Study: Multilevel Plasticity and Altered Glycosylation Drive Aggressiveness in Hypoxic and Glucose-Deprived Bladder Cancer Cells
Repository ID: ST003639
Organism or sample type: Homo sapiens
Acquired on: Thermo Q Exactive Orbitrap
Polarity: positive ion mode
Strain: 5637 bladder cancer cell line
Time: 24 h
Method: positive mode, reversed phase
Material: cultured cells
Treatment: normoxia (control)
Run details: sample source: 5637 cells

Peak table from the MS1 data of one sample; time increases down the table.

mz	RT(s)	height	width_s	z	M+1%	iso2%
620.366	634	1.4e5	7	-	-	-
681.482	634	7.9e4	36	-	-	-
150.043	634	5.4e4	19	-	-	-
256.175	636	4.7e4	12	-	-	-
548.518	637	1.1e5	176	-	-	-
483.475	637	9.0e4	201	-	-	-
496.421	637	6.5e4	11	-	-	-
174.067	637	6.0e4	76	-	-	-
284.295	638	3.1e5	9	-	-	-
336.326	638	2.3e5	7	-	-	-
179.072	638	2.1e5	313	-	-	-
494.472	638	1.9e5	265	1	44	-
664.456	638	1.6e5	48	-	-	-
576.340	638	1.0e5	5	-	-	-
170.173	638	9.8e4	324	-	-	-
499.506	638	6.7e4	93	-	-	-
308.258	638	5.4e4	15	-	-	-
463.413	638	5.3e4	8	-	-	-
549.429	638	5.2e4	11	-	-	-
136.005	640	2.1e5	13	-	-	-
504.456	640	1.3e5	191	-	-	-
136.032	640	1.1e5	35	-	-	-
109.085	640	7.7e4	132	-	-	-
566.565	640	6.6e4	97	-	-	-
612.162	640	6.5e4	5	-	-	-
171.099	641	4.9e4	16	-	-	-
517.367	642	1.7e5	5	-	-	-
680.479	642	1.5e5	46	-	-	-
137.046	642	4.3e4	9	-	-	-
663.452	644	3.2e5	50	-	-	-
306.242	644	9.2e4	359	-	-	-
500.425	644	6.1e4	102	-	-	-
195.065	644	5.5e4	11	-	-	-
151.112	645	6.6e4	76	-	-	-
211.169	646	3.7e5	7	-	-	-
408.308	646	3.4e5	7	-	-	-
175.148	646	2.8e5	4	-	-	-
163.148	646	2.8e5	5	-	-	-
109.102	646	2.5e5	47	-	-	-
214.180	646	2.0e5	5	-	-	-
170.154	646	1.3e5	19	-	-	-
242.175	646	1.2e5	5	-	-	-
452.425	646	1.1e5	295	-	-	-
190.159	646	1.1e5	767	-	-	-
188.143	646	9.4e4	371	-	-	-
149.133	646	8.8e4	16	-	-	-
105.070	646	6.2e4	24	-	-	-
178.159	646	6.1e4	100	-	-	-
466.441	648	1.2e5	200	-	-	-
532.488	648	9.9e4	189	-	-	-
444.456	648	8.1e4	273	-	-	-
148.112	648	6.6e4	120	-	-	-
175.081	648	6.1e4	59	-	-	-
111.117	648	5.2e4	17	-	-	-
394.353	648	5.2e4	11	-	-	-
106.066	649	3.4e5	829	-	-	-
190.126	649	1.6e5	351	-	-	-
313.273	649	1.4e5	16	-	-	-
448.393	649	7.7e4	295	-	-	-
172.153	649	6.9e4	398	-	-	-
149.988	649	6.5e4	310	-	-	-
534.458	649	5.8e4	25	-	-	-
161.132	649	5.5e4	8	-	-	-
472.488	650	1.3e5	116	-	-	-
174.168	650	1.1e5	118	-	-	-
108.045	650	8.3e4	332	-	-	-
507.475	650	7.8e4	120	-	-	-
137.107	650	6.9e4	34	-	-	-
330.300	650	6.7e4	5	-	-	-
228.232	650	5.8e4	15	-	-	-
450.409	652	1.2e5	281	-	-	-
460.394	652	8.6e4	289	-	-	-
174.120	652	5.6e4	62	-	-	-
137.019	653	2.5e5	312	-	-	-
496.421	653	1.7e5	5	-	-	-
484.488	653	1.6e5	207	1	40	-
256.227	653	1.4e5	7	-	-	-
490.441	653	1.3e5	103	-	-	-
722.552	653	1.0e5	9	-	-	-
682.559	653	1.0e5	8	-	-	-
111.021	653	9.4e4	37	-	-	-
502.441	653	9.3e4	207	-	-	-
530.472	653	8.1e4	155	-	-	-
479.444	653	7.3e4	37	-	-	-
544.463	653	7.1e4	59	-	-	-
472.394	653	7.0e4	231	-	-	-
454.441	653	6.8e4	146	-	-	-
440.425	653	6.7e4	49	-	-	-
200.201	653	6.7e4	23	-	-	-
526.534	653	6.2e4	36	-	-	-
150.086	653	6.0e4	42	-	-	-
103.095	653	5.7e4	25	-	-	-
129.110	653	5.7e4	49	-	-	-
130.199	653	5.3e4	12	-	-	-
90.092	653	5.0e4	9	-	-	-
91.055	653	4.8e4	15	-	-	-
134.064	654	3.2e5	355	-	-	-
554.175	654	2.8e5	5	-	-	-
482.472	654	2.3e5	299	-	-	-
452.394	654	1.8e5	5	-	-	-
408.368	654	1.7e5	5	-	-	-
492.456	654	1.6e5	257	-	-	-
480.456	654	1.4e5	284	-	-	-
462.409	654	1.4e5	313	-	-	-
478.441	654	1.2e5	221	-	-	-
486.410	654	7.7e4	271	-	-	-
213.023	654	7.6e4	213	-	-	-
214.016	654	6.5e4	137	-	-	-
155.107	654	5.7e4	20	-	-	-
475.413	654	5.4e4	28	-	-	-
148.025	654	5.4e4	9	-	-	-
505.460	654	5.2e4	34	-	-	-
163.148	656	3.4e5	7	-	-	-
175.148	656	2.8e5	7	-	-	-
408.308	656	2.7e5	7	-	-	-
181.159	656	2.6e5	7	-	-	-
227.164	656	2.0e5	5	-	-	-
364.342	656	1.3e5	5	-	-	-
118.106	658	2.9e5	329	-	-	-
516.456	658	8.2e4	239	-	-	-
135.013	658	5.8e4	12	-	-	-
578.540	658	5.4e4	12	-	-	-
349.237	660	2.7e5	15	1	29	-
567.458	660	1.1e5	260	-	-	-
522.479	660	1.0e5	240	-	-	-
438.409	660	7.1e4	254	-	-	-
125.060	660	4.7e4	13	-	-	-
172.115	661	3.1e5	7	-	-	-
558.478	661	2.3e5	314	-	-	-
590.539	661	6.1e4	13	-	-	-
178.159	661	5.9e4	24	-	-	-
544.486	661	5.3e4	13	-	-	-
94.066	662	3.5e5	809	-	-	-
609.505	662	2.6e5	310	-	-	-
582.527	662	2.4e5	313	-	-	-
606.527	662	2.1e5	310	-	-	-
509.474	662	1.1e5	164	-	-	-
579.514	662	1.1e5	304	-	-	-
567.513	662	1.0e5	298	-	-	-
552.570	662	8.8e4	306	-	-	-
591.514	662	8.7e4	306	-	-	-
538.554	662	8.4e4	294	-	-	-
763.592	662	6.9e4	20	-	-	-
86.097	662	6.8e4	86	-	-	-
565.499	662	6.5e4	107	-	-	-
507.458	662	6.5e4	115	-	-	-
139.075	662	4.9e4	15	-	-	-
584.543	664	2.8e5	282	-	-	-
731.540	664	2.0e5	160	-	-	-
470.472	664	1.8e5	196	1	35	-
521.529	664	1.7e5	295	-	-	-
570.528	664	1.7e5	304	-	-	-
545.529	664	1.6e5	304	-	-	-
535.545	664	1.5e5	294	-	-	-
468.456	664	1.3e5	209	-	-	-
558.527	664	1.1e5	208	-	-	-
531.513	664	1.1e5	224	-	-	-
447.347	664	9.3e4	23	-	-	-
488.425	664	9.2e4	324	-	-	-
143.106	664	6.4e4	51	-	-	-
621.543	664	5.0e4	9	-	-	-
598.509	665	3.5e5	314	-	-	-
525.506	665	3.2e5	306	1	36	-
521.474	665	2.6e5	260	-	-	-
540.526	665	2.6e5	304	-	-	-
533.529	665	1.9e5	304	-	-	-
593.474	665	1.8e5	309	-	-	-
506.472	665	1.7e5	231	-	-	-
555.458	665	1.5e5	252	1	41	-
543.459	665	1.4e5	283	-	-	-
456.456	665	1.1e5	252	-	-	-
577.499	665	7.9e4	36	-	-	-
622.507	665	6.5e4	27	-	-	-
589.499	665	5.7e4	12	-	-	-
177.102	665	5.7e4	12	-	-	-
581.474	666	2.9e5	314	1	44	-
511.490	666	2.1e5	220	-	-	-
612.161	666	1.6e5	11	1	52	-
464.425	666	1.3e5	314	-	-	-
610.508	666	1.2e5	302	-	-	-
531.458	666	1.0e5	235	-	-	-
159.157	666	8.3e4	222	-	-	-
121.966	666	6.8e4	17	-	-	-
164.107	666	5.0e4	12	-	-	-
604.512	668	1.1e5	308	-	-	-
474.409	668	1.1e5	312	-	-	-
612.523	668	9.3e4	300	-	-	-
89.060	668	5.9e4	134	-	-	-
137.132	668	5.8e4	55	-	-	-
206.100	669	6.6e4	348	-	-	-
549.561	669	6.4e4	94	-	-	-
174.091	669	6.3e4	24	-	-	-
186.222	669	6.1e4	88	-	-	-
649.535	669	6.0e4	17	-	-	-
137.107	669	5.6e4	15	-	-	-
130.123	670	1.2e5	59	-	-	-
534.458	670	6.2e4	16	-	-	-
574.557	670	5.1e4	9	-	-	-
136.005	672	2.7e5	12	-	-	-
493.460	672	7.2e4	133	-	-	-
